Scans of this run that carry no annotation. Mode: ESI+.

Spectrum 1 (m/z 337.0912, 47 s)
#M/Z RA
111.043 6
147.040 7
165.050 19
173.019 8
189.036 5
191.031 100
207.016 7
209.041 16
211.091 7
229.104 9
237.068 14
255.080 11

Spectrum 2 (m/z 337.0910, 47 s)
#M/Z RA
147.039 10
165.051 14
173.022 8
189.004 5
191.029 100
192.034 8
209.040 18
237.072 8
255.080 12
257.079 4

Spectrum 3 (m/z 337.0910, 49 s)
#M/Z RA
101.059 4
147.039 5
165.051 13
170.997 4
173.019 6
189.006 5
191.030 100
192.033 8
193.082 4
209.040 14
211.090 9
229.100 8
237.072 10
255.082 21
273.088 6
283.053 6

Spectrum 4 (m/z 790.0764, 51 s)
#M/Z RA
169.047 46
170.051 4
644.011 100
645.012 14

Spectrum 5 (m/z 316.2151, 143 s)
#M/Z RA
62.061 5
70.065 9
79.056 8
81.071 17
84.043 9
84.082 10
84.960 13
85.084 10
86.096 7
102.092 100
103.096 8
112.997 5
120.082 8
123.116 39
128.110 8
158.930 12
188.921 5
203.992 5
214.922 7
222.943 5
230.940 6
316.213 6

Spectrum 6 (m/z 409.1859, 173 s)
#M/Z RA
102.055 8
136.075 6
246.927 6
297.993 6
316.875 6
341.227 7
349.184 77
350.184 8
407.189 100

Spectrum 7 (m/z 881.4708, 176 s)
#M/Z RA
558.250 8
655.290 100
656.294 25
657.302 8
881.458 31

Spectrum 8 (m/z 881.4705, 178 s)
#M/Z RA
558.246 7
559.221 5
655.293 100
656.296 39
657.309 9

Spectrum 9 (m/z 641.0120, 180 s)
#M/Z RA
602.030 100
603.045 29

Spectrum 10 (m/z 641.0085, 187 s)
#M/Z RA
229.160 34
589.296 27
602.021 100
614.191 26
619.995 28
622.027 57
641.004 48

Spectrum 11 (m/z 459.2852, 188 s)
#M/Z RA
70.065 4
73.064 4
86.096 5
87.046 6
89.060 100
90.063 6
120.081 15
121.083 5
129.103 5
131.071 4
133.086 72
143.116 5
177.112 12

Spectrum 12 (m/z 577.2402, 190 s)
#M/Z RA
84.081 4
120.084 4
129.103 4
139.085 5
213.160 4
215.140 17
243.133 16
267.130 5
333.093 4
346.111 4
435.479 3
447.178 8
577.233 100

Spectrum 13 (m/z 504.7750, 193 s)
#M/Z RA
87.045 4
89.060 62
131.071 7
133.086 100
134.090 12
177.112 30
221.138 6

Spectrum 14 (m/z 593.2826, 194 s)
#M/Z RA
70.065 8
86.097 9
157.097 6
182.077 5
185.094 10
199.181 11
227.174 5
279.136 73
280.142 12
366.169 31
367.170 6
525.289 100
526.293 27
527.294 4

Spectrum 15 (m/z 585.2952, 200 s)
#M/Z RA
84.041 4
187.106 5
201.138 5
318.884 6
446.257 4
472.706 5
481.843 5
583.296 36
585.290 100

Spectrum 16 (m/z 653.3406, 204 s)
#M/Z RA
86.097 7
89.059 7
430.252 5
653.335 100

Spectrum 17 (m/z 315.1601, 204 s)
#M/Z RA
145.018 8
161.064 9
174.072 6
181.039 6
183.078 7
189.044 16
196.087 14
205.093 9
207.054 10
218.100 5
227.106 6
233.070 15
240.112 6
249.116 4
251.082 21
259.085 5
262.127 4
271.131 15
277.096 19
293.144 36
303.112 5
315.157 100

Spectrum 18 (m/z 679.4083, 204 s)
#M/Z RA
187.109 5
613.339 100
614.346 19
630.316 11
635.318 5

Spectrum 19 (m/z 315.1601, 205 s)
#M/Z RA
89.059 4
161.063 12
163.030 9
174.074 11
183.080 10
189.045 16
190.047 5
196.085 5
205.095 7
207.052 17
218.100 14
233.069 10
240.115 9
248.076 4
251.080 14
259.084 5
271.133 14
277.097 17
284.140 4
293.143 33
294.145 6
315.156 100

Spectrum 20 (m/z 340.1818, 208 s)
#M/Z RA
183.078 5
210.853 2
233.061 3
236.961 3
241.116 3
293.142 4
311.191 3
317.152 4
321.121 3
337.162 4
337.671 22
338.173 14
340.179 100

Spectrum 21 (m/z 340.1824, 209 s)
#M/Z RA
84.080 1
111.042 1
133.087 4
139.049 1
174.072 2
181.035 2
183.080 2
205.092 1
207.056 5
233.068 2
240.112 2
251.082 1
277.095 4
278.098 2
294.149 3
315.155 1
315.657 4
316.158 2
317.154 1
337.671 18
338.172 7
340.178 100

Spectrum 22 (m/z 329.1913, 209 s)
#M/Z RA
73.031 7
87.044 14
89.060 100
90.062 5
133.085 90
135.102 9
144.077 10
177.112 43
178.115 6
221.094 5
221.143 6
261.118 6
262.921 6
287.153 5

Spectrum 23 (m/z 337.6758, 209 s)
#M/Z RA
89.060 21
133.086 15
136.076 13
152.063 10
164.071 20
177.112 16
183.076 19
196.088 16
207.056 19
218.100 25
227.104 24
233.071 36
240.110 27
249.120 10
251.080 45
277.098 41
285.137 10
293.144 25
315.157 83
315.656 17
321.125 17
337.671 100

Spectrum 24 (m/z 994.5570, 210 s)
#M/Z RA
671.330 5
768.379 100
769.381 42
770.378 12
994.543 76

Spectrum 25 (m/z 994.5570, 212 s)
#M/Z RA
768.379 100
769.380 35
770.384 12
994.543 43

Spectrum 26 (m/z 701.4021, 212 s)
#M/Z RA
698.375 1
701.393 100

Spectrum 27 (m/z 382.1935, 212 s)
#M/Z RA
124.078 22
136.077 10
260.126 99
261.127 12
280.960 16
375.184 11
382.190 100

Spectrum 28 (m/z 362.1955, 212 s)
#M/Z RA
89.060 6
124.077 1
133.086 2
144.076 1
155.078 1
183.077 1
233.072 1
234.076 1
240.114 1
251.080 1
277.097 2
278.098 1
278.943 1
294.237 1
337.171 1
337.673 2
356.920 1
359.180 2
359.683 9
360.187 6
360.678 1
362.192 100

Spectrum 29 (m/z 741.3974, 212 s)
#M/Z RA
120.085 4
136.078 4
229.143 4
741.390 100

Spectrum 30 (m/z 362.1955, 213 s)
#M/Z RA
89.061 3
133.086 3
177.113 2
195.064 1
196.088 1
221.138 1
233.070 1
240.114 1
251.081 1
252.086 1
277.098 1
278.100 1
315.663 1
322.126 1
337.164 1
337.672 3
359.183 1
359.685 12
360.184 4
360.688 1
362.191 100

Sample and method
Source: Homo sapiens
Instrument: maXis
Preparation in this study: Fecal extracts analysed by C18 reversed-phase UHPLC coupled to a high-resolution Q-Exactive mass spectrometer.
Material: feces
Clinical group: Crohn's disease
Study: IBD Severity Part 2 Human Samples
